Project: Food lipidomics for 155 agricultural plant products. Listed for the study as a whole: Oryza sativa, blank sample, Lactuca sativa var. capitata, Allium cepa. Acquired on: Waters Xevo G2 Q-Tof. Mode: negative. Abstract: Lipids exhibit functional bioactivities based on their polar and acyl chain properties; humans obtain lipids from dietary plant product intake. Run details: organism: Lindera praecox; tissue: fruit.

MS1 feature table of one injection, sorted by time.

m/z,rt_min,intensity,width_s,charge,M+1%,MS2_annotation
756.4913,3.61,2.0e3,4,1,32,
822.5309,3.62,3.1e3,5,1,39,
807.4948,3.62,9.1e2,5,1,47,
443.3550,3.62,8.4e2,6,-,-,
475.3784,3.63,2.4e3,8,1,29,
557.4562,3.63,1.9e3,5,1,56,
239.0581,3.63,9.2e2,7,-,-,
735.4863,3.63,9.0e2,4,-,-,
1487.9961,3.63,8.6e2,3,1,131,
743.4859,3.64,2.6e4,4,1,48,PG 34:3; C40H73O10P [M-H]-
843.4103,3.64,1.5e3,3,1,52,
812.4807,3.64,8.1e2,3,-,-,
714.5060,3.66,2.4e3,3,-,-,
740.5238,3.66,1.8e3,5,1,52,
829.5132,3.66,1.6e3,3,-,-,
695.4664,3.66,8.0e2,3,1,64,
409.3697,3.67,8.6e2,4,-,-,
845.5215,3.67,7.7e2,11,1,54,
817.5158,3.67,6.6e3,4,1,49,
707.4672,3.67,2.0e3,5,1,39,
983.5919,3.70,2.8e3,4,1,57,
833.5189,3.72,8.2e4,5,1,50,PI 34:2; C43H79O13P [M-H]-
931.4882,3.72,2.3e3,4,-,-,
843.5345,3.73,1.7e3,10,1,56,
721.4806,3.74,8.8e3,5,1,40,
860.5428,3.75,1.2e3,5,-,-,
819.5264,3.79,1.0e5,7,1,53,
758.5421,3.79,8.9e4,7,1,52,HexCer 34:2;O3; C40H75NO9 [M+HCOO]-
712.5363,3.79,5.2e4,7,1,43,C40H75NO9 [M-H]-
775.5318,3.79,1.6e4,8,1,34,
748.5154,3.79,7.0e3,7,1,37,
836.5193,3.79,6.6e3,7,1,51,
873.5265,3.79,3.5e3,7,-,-,
810.5082,3.79,1.9e3,11,1,42,
745.5021,3.82,1.9e4,7,1,41,PG 34:2; C40H75O10P [M-H]-
824.5470,3.82,9.7e3,10,1,43,PC 36:5; C44H78NO8P [M+HCOO]-
736.4939,3.82,7.2e3,5,-,-,PE 36:5; C41H72NO8P [M-H]-
793.5128,3.82,1.6e3,6,-,-,
773.5323,3.82,1.0e3,8,-,-,
848.5383,3.85,7.5e2,7,-,-,
959.5970,3.88,2.3e4,5,1,57,
709.4844,3.88,3.9e3,7,-,-,
976.5851,3.88,2.5e3,5,1,57,
697.4811,3.89,1.0e4,6,1,36,
795.5218,3.89,1.2e3,5,-,-,
985.6113,3.91,1.3e4,6,1,65,
939.6045,3.91,1.8e3,5,1,52,
723.4967,3.94,2.9e4,6,1,45,*OCC(COP(=O)(O)OCC)O* with * = 2 chains; 36:4 in total; C41H73O8P [M-H]-
693.4507,3.94,5.0e3,20,1,44,
835.5345,3.94,5.0e3,6,-,-,
489.3934,3.94,1.0e3,14,-,-,
721.5022,3.96,1.7e4,7,-,-,PG 32:0; C38H75O10P [M-H]-
457.3693,3.96,1.5e3,8,-,-,
800.5451,3.97,1.1e4,9,1,59,PC 34:3; C42H78NO8P [M+HCOO]-
712.4922,3.97,9.9e3,7,1,44,PE 34:3; C39H72NO8P [M-H]-
821.5410,3.97,6.3e3,5,1,47,
838.5360,3.97,9.8e2,6,1,48,
826.5594,4.00,2.7e4,8,1,50,
383.3519,4.00,1.7e3,7,1,16,
535.4148,4.00,1.1e3,14,-,-,
738.5057,4.03,2.8e4,5,1,45,PE 36:4; C41H74NO8P [M-H]-
747.5153,4.03,7.7e3,6,1,48,PG 34:1; C40H77O10P [M-H]-
685.4827,4.03,5.2e3,6,1,36,
861.5478,4.03,1.2e3,8,-,-,
536.4175,4.03,8.3e2,9,-,-,
1478.0178,4.03,7.6e2,9,-,-,
711.4965,4.06,1.1e3,7,-,-,
915.6040,4.06,8.5e2,4,-,-,
961.6091,4.08,3.8e3,5,-,-,
512.4150,4.08,8.9e2,7,-,-,
699.4972,4.10,3.2e4,8,1,46,C39H73O8P [M-H]-
1395.9644,4.10,1.7e3,6,1,107,
1400.9955,4.10,7.8e2,10,-,-,
799.4250,4.10,7.7e2,8,1,71,
695.4651,4.12,1.4e4,43,1,46,PA 36:4; C39H69O8P [M-H]-
669.4497,4.12,4.2e3,35,1,40,
1391.9161,4.12,9.5e2,5,-,-,
725.5116,4.14,5.6e3,6,1,53,
786.5743,4.14,1.8e3,3,-,-,
740.5644,4.14,1.0e3,5,-,-,
797.5413,4.16,4.3e3,5,1,48,
814.5417,4.16,1.5e3,10,-,-,
802.5598,4.18,3.3e4,8,1,44,
742.5403,4.18,1.6e3,10,-,-,
1454.0329,4.18,8.3e2,13,-,-,
1472.0733,4.20,1.6e3,6,-,-,
1474.0679,4.20,9.7e2,7,-,-,
1410.9775,4.20,9.5e2,6,1,94,
714.5081,4.22,4.2e4,6,1,44,PE 34:2; C39H74NO8P [M-H]-
823.5563,4.22,7.7e3,7,1,56,
511.4150,4.22,4.0e3,13,1,33,
987.6275,4.22,2.1e3,5,1,57,
1430.0257,4.22,1.6e3,5,1,60,
840.5534,4.22,1.3e3,7,1,60,
1386.9675,4.22,8.1e2,8,-,-,
1493.0567,4.24,9.6e2,8,-,-,
828.5768,4.27,6.4e3,8,1,72,
740.5254,4.27,5.4e3,7,1,45,
537.4333,4.27,2.5e3,9,1,25,
670.4506,4.30,1.4e3,31,-,-,
828.5707,4.31,5.2e3,13,-,-,
178.8422,4.31,2.1e3,10,-,-,
734.4594,4.31,1.7e3,10,-,-,
176.8434,4.31,1.4e3,8,-,-,
673.4782,4.31,1.3e3,9,-,-,
1397.9816,4.31,1.0e3,8,-,-,
1366.9401,4.31,7.7e2,6,-,-,
671.4660,4.34,1.3e4,47,-,-,PA 34:2; C37H69O8P [M-H]-
746.5713,4.34,1.1e4,4,1,40,
697.4805,4.34,3.8e3,45,-,-,
734.4640,4.34,1.9e3,7,-,-,
1367.9316,4.34,1.7e3,10,-,-,
701.5118,4.34,1.4e3,8,-,-,
758.4653,4.34,1.2e3,8,-,-,
1343.9359,4.34,1.2e3,13,1,67,
795.3876,4.34,1.2e3,7,-,-,
180.8398,4.34,8.9e2,8,-,-,
1365.9183,4.34,8.6e2,6,-,-,
1391.9435,4.34,8.0e2,8,-,-,
1369.9392,4.36,9.4e2,9,-,-,
822.5951,4.40,8.8e2,4,-,-,
728.5224,4.42,1.5e3,8,1,35,
799.5567,4.42,1.0e3,3,-,-,
672.4695,4.44,6.0e3,38,-,-,
843.6409,4.44,1.1e3,6,-,-,
826.5693,4.44,8.6e2,6,-,-,
727.5251,4.46,1.3e3,7,-,-,
951.5109,4.48,2.8e4,5,1,81,
748.5857,4.48,5.0e3,5,1,40,
716.5225,4.48,2.4e3,6,1,45,
968.5011,4.48,1.1e3,5,1,72,
1065.4847,4.48,1.1e3,5,-,-,
990.5284,4.48,1.1e3,5,-,-,
176.8453,4.50,1.0e3,9,-,-,
804.5768,4.53,4.1e3,9,1,52,
814.6072,4.55,2.0e3,5,-,-,
698.4838,4.56,1.4e3,35,-,-,
846.6323,4.61,2.5e3,6,1,56,
742.5372,4.61,2.4e3,5,1,45,
836.5999,4.61,1.1e3,5,-,-,
539.4468,4.63,2.9e3,8,1,47,
800.6246,4.63,1.7e3,5,1,55,
831.5940,4.63,1.0e3,15,-,-,
180.8388,4.63,8.1e2,11,-,-,
830.5931,4.67,2.1e3,10,-,-,
768.5487,4.67,8.9e2,6,-,-,
367.3580,4.68,3.3e3,5,1,26,
762.6030,4.68,2.7e3,5,1,33,
581.5255,4.68,2.7e3,5,-,-,
670.4559,4.72,1.3e3,18,-,-,
819.6524,4.72,1.3e3,19,1,69,
840.5769,4.73,3.0e3,9,1,49,
774.6076,4.74,3.0e3,6,1,55,
951.5157,4.74,1.5e3,4,1,61,
774.6014,4.76,3.0e3,8,1,55,
109.0393,4.76,8.8e2,10,-,-,
828.5904,4.77,1.3e3,9,-,-,
501.3953,4.78,1.7e3,8,-,-,
846.6702,4.78,1.1e3,12,-,-,
974.6280,4.79,1.5e3,6,1,92,
1487.1192,4.79,8.6e2,8,-,-,
860.6490,4.81,1.9e4,5,1,51,C47H90NO12-
814.6437,4.81,1.2e4,5,1,51,
850.6200,4.81,6.8e3,7,1,48,
877.6399,4.81,6.2e3,5,1,48,
912.6082,4.81,2.1e3,6,-,-,
1488.1155,4.81,1.4e3,5,1,65,
1512.1271,4.81,8.4e2,5,-,-,
845.6659,4.85,1.3e3,15,-,-,
776.6184,4.90,8.3e3,6,1,48,
871.6819,4.92,1.1e3,11,-,-,
844.6089,4.94,1.4e3,8,-,-,
854.5963,4.94,1.2e3,14,-,-,
848.6819,4.95,8.6e2,5,-,-,
832.6081,4.97,1.9e3,6,1,48,
859.6230,4.97,1.5e3,5,-,-,
854.5861,4.97,9.9e2,5,-,-,
894.5975,4.97,9.0e2,4,-,-,
956.6125,4.97,7.5e2,5,1,47,
843.6100,4.99,5.0e3,5,-,-,
796.6339,4.99,2.0e3,5,1,70,
158.9749,4.99,7.6e2,8,-,-,
100.9334,5.00,1.2e3,17,1,15,
100.9347,5.02,9.0e2,13,-,-,
988.6386,5.02,7.8e2,5,-,-,
891.6536,5.04,2.9e3,5,1,37,
673.4767,5.04,2.0e3,55,-,-,
874.6641,5.05,5.5e3,5,1,53,
828.6602,5.05,2.6e3,4,-,-,
865.6321,5.05,1.4e3,5,-,-,
698.4832,5.05,1.1e3,17,-,-,
864.6344,5.07,2.5e3,5,1,63,
926.6185,5.07,1.5e3,4,1,43,
796.5944,5.08,8.5e2,4,-,-,
858.6210,5.10,9.1e2,5,-,-,
790.6354,5.14,2.2e3,6,1,45,
609.5599,5.15,2.1e3,5,1,55,
697.4835,5.17,2.5e3,11,-,-,
869.6151,5.17,2.1e3,6,-,-,
883.5384,5.18,2.0e3,5,1,57,
690.5655,5.18,9.1e2,4,1,51,
653.5983,5.19,9.1e2,3,-,-,
868.6092,5.20,3.1e3,9,-,-,
715.5833,5.20,2.7e3,6,1,45,
698.5934,5.20,3.3e3,5,1,51,
688.5666,5.20,2.1e3,5,-,-,
750.5582,5.20,8.3e2,3,-,-,
813.5774,5.20,8.0e2,3,-,-,
802.6370,5.20,7.8e2,4,-,-,
652.5915,5.21,2.1e3,4,1,57,
395.3903,5.21,2.7e3,5,1,27,
858.6266,5.21,1.0e3,3,-,-,
813.5674,5.21,8.1e2,2,-,-,
180.8383,5.21,7.5e2,9,-,-,
857.6174,5.24,2.1e3,8,-,-,
178.8422,5.24,1.8e3,75,-,-,
999.7281,5.24,8.4e2,7,1,40,
694.4520,5.24,7.8e2,5,-,-,
856.6082,5.26,2.4e3,5,-,-,
998.7253,5.26,1.8e3,4,-,-,
937.5347,5.27,3.5e3,4,1,92,
796.5957,5.27,1.2e3,3,1,60,
940.6398,5.27,1.4e3,6,1,57,
1515.1469,5.27,8.1e2,5,1,102,
842.6715,5.28,5.5e3,4,1,55,
905.6683,5.28,5.1e3,5,1,56,
888.6788,5.29,1.0e4,5,1,49,C49H94NO12-
878.6488,5.29,4.3e3,6,1,54,
1002.6569,5.29,2.3e3,5,1,67,
881.6482,5.30,1.4e3,3,1,30,
109.0384,5.31,7.4e2,5,-,-,
796.5803,5.33,9.0e2,2,-,-,
783.5933,5.34,1.4e3,5,-,-,
857.6123,5.36,9.1e2,3,-,-,
784.5898,5.36,1.0e3,6,-,-,
804.6438,5.37,1.9e3,5,1,77,
815.5829,5.37,8.0e2,2,-,-,
869.5988,5.37,7.9e2,3,-,-,
690.5806,5.38,2.3e3,4,1,41,
158.9755,5.38,1.1e3,23,-,-,
699.5002,5.38,8.2e2,4,-,-,
717.5986,5.39,3.3e3,5,1,49,
700.6103,5.39,3.0e3,4,1,47,
814.5884,5.39,1.8e3,4,1,64,
673.4736,5.39,1.4e3,3,1,45,
654.6037,5.39,2.0e3,5,1,54,
180.8408,5.40,1.0e3,11,-,-,
499.4168,5.41,1.3e3,3,-,-,
697.4791,5.41,2.1e3,22,-,-,
974.7345,5.42,7.9e2,1,-,-,
872.6565,5.43,1.5e3,4,-,-,
729.5979,5.43,7.9e2,4,-,-,
860.6375,5.44,1.9e3,5,1,67,
887.6533,5.44,1.9e3,6,1,64,
824.6601,5.45,1.6e3,5,1,44,
712.6086,5.45,1.4e3,4,1,31,
870.6351,5.46,7.9e3,7,1,53,
974.7197,5.46,1.4e3,7,1,60,
1000.7367,5.50,2.8e3,6,1,89,
872.6404,5.51,9.9e2,2,-,-,
923.6909,5.51,8.5e2,4,-,-,
894.6689,5.51,8.3e2,3,-,-,
919.6934,5.52,1.2e3,4,1,56,
893.6694,5.52,8.1e2,5,-,-,
919.6858,5.53,1.7e3,3,1,41,
810.6050,5.53,8.5e2,3,1,39,
694.4576,5.53,7.6e2,9,-,-,
868.6272,5.53,9.9e2,4,-,-,
856.6843,5.53,8.4e2,5,-,-,
902.6908,5.54,2.7e3,4,1,52,
892.6539,5.54,1.4e3,4,-,-,
872.6283,5.55,8.9e2,2,-,-,
799.6022,5.55,3.1e3,6,-,-,
696.4702,5.55,2.0e3,28,-,-,
180.8388,5.57,8.2e2,4,-,-,
798.6014,5.57,7.0e3,6,-,-,PE 40:2; C45H86NO8P [M-H]-
819.6479,5.59,1.4e3,4,-,-,
902.7070,5.59,9.2e2,2,-,-,
1005.7059,5.59,8.0e2,4,-,-,
673.4752,5.60,1.3e3,5,-,-,
100.9342,5.61,1.7e3,2,-,-,
715.6346,5.61,7.6e2,3,-,-,
701.6028,5.62,1.7e3,3,1,41,
180.8388,5.62,8.2e2,2,-,-,
829.6118,5.62,8.1e2,2,-,-,
714.6258,5.62,1.0e3,5,-,-,
684.6138,5.63,2.9e3,5,-,-,
109.0402,5.63,8.3e2,3,-,-,
704.5993,5.63,1.3e3,5,1,35,
731.6116,5.63,1.2e3,2,1,55,
872.6347,5.63,9.0e2,10,-,-,
674.5838,5.64,1.2e3,4,1,34,
158.9735,5.64,1.0e3,3,-,-,
685.6117,5.64,1.7e3,3,1,25,
637.5893,5.64,7.7e2,5,1,52,
871.6243,5.65,2.6e3,13,1,51,
898.6448,5.66,7.4e2,5,-,-,
881.6500,5.67,7.4e3,5,1,58,
680.6202,5.70,2.3e3,4,1,40,
884.6712,5.70,1.5e3,5,1,53,
756.4289,5.70,9.0e2,2,-,-,
718.5949,5.70,1.1e3,3,1,34,
717.5972,5.70,9.4e2,3,-,-,
874.6426,5.70,9.1e2,5,-,-,
976.7346,5.71,4.5e3,5,1,65,
743.6148,5.71,2.7e3,5,1,43,
840.6030,5.71,1.4e3,5,1,76,
726.6230,5.71,3.2e3,5,1,45,
978.7498,5.72,1.2e3,4,-,-,
176.8448,5.73,9.4e2,4,-,-,
1002.7541,5.74,9.0e2,5,-,-,
906.6773,5.75,1.4e3,1,-,-,
158.9759,5.75,1.2e3,10,-,-,
907.6827,5.76,9.1e2,2,-,-,
698.4806,5.76,8.0e2,4,-,-,
916.7102,5.76,2.7e3,4,1,52,
907.6934,5.76,1.4e3,2,-,-,
933.6993,5.77,1.4e3,3,-,-,
599.5147,5.77,1.3e3,3,1,38,
824.6181,5.77,1.8e3,5,-,-,
423.4211,5.78,2.1e3,4,-,-,
906.6845,5.78,1.5e3,4,-,-,
934.6924,5.78,1.1e3,4,1,26,
825.6231,5.79,8.9e2,4,-,-,
934.7094,5.79,7.7e2,3,-,-,
812.6185,5.80,4.0e3,5,1,50,
673.4756,5.80,1.2e3,11,-,-,
869.6500,5.80,3.6e3,4,-,-,
599.5210,5.80,1.1e3,2,1,52,
870.6459,5.81,3.3e3,4,1,44,
811.6215,5.81,1.2e3,6,-,-,
697.4744,5.82,1.7e3,3,-,-,
1007.7395,5.82,1.0e3,5,-,-,
673.4831,5.82,9.6e2,2,-,-,
669.4514,5.83,1.5e3,14,-,-,
1008.7281,5.83,1.3e3,1,-,-,
696.4636,5.83,1.3e3,5,-,-,
1070.7230,5.83,9.3e2,5,-,-,
1096.7363,5.84,1.7e3,4,1,51,
1079.7394,5.85,7.6e3,4,1,72,
1069.7038,5.85,1.5e3,3,1,62,
728.6399,5.89,4.4e3,5,1,58,
682.6355,5.89,2.5e3,4,-,-,
698.6293,5.89,1.6e3,4,1,39,
718.6112,5.89,2.6e3,4,1,46,
842.6168,5.89,1.9e3,5,1,63,
857.6537,5.89,1.7e3,4,1,54,
745.6300,5.90,3.9e3,5,1,39,
715.6202,5.90,7.6e2,2,-,-,
697.4828,5.91,1.5e3,15,-,-,
158.9756,5.91,9.8e2,10,-,-,
1029.7215,5.91,8.6e2,3,1,64,
710.6330,5.92,1.1e3,5,-,-,
898.6976,5.93,1.7e3,5,-,-,
527.4465,5.94,5.1e3,5,1,32,
711.6390,5.94,7.8e2,3,1,18,
888.6614,5.94,7.5e2,2,1,38,
740.6455,5.95,7.7e2,2,-,-,
883.6665,5.97,2.3e4,5,1,52,
873.6386,5.97,3.4e3,5,1,48,
900.6611,5.97,2.4e3,6,1,49,
897.6733,5.98,7.6e2,6,-,-,
599.5129,5.98,7.4e2,4,-,-,
846.6525,6.02,1.7e3,5,-,-,
845.6517,6.05,3.5e3,5,-,-,
826.6327,6.05,6.2e3,6,1,62,C47H90NO8P [M-H]-
983.7313,6.05,1.4e3,5,1,52,
669.4532,6.08,1.5e3,6,1,43,
696.4666,6.08,1.5e3,4,-,-,
871.5634,6.10,9.9e2,7,-,-,
693.4526,6.11,1.2e3,7,-,-,
870.5643,6.11,3.4e3,4,-,-,
712.6471,6.12,4.2e3,4,1,45,
871.6555,6.12,1.1e3,3,1,73,
697.4754,6.12,1.2e3,19,-,-,
1071.7219,6.12,8.5e2,4,1,60,
732.6266,6.12,8.2e2,4,-,-,
869.5589,6.13,4.2e3,5,-,-,
702.6180,6.13,1.2e3,4,-,-,
673.4773,6.13,8.3e2,9,1,28,
1081.7544,6.13,2.7e3,5,1,75,
730.6405,6.14,9.3e2,3,-,-,
742.6520,6.14,7.9e2,3,1,76,
729.6355,6.15,1.9e3,5,-,-,
859.6672,6.18,1.8e4,6,1,52,
877.6554,6.19,9.9e2,10,-,-,
849.6368,6.20,2.5e3,6,1,42,
876.6642,6.21,1.5e3,3,-,-,
627.5441,6.26,9.0e2,6,-,-,
885.6802,6.27,6.0e3,5,1,60,
875.6530,6.27,1.4e3,5,-,-,
673.4786,6.29,9.7e2,6,-,-,
840.6501,6.30,1.3e3,5,1,51,
697.4841,6.30,1.3e3,12,1,42,
158.9754,6.30,1.0e3,4,-,-,
451.4529,6.32,5.8e3,4,-,-,
1048.7187,6.32,1.1e3,3,-,-,
840.6364,6.33,1.3e3,3,-,-,
452.4569,6.33,2.4e3,3,-,-,
1074.7437,6.33,1.4e3,7,-,-,
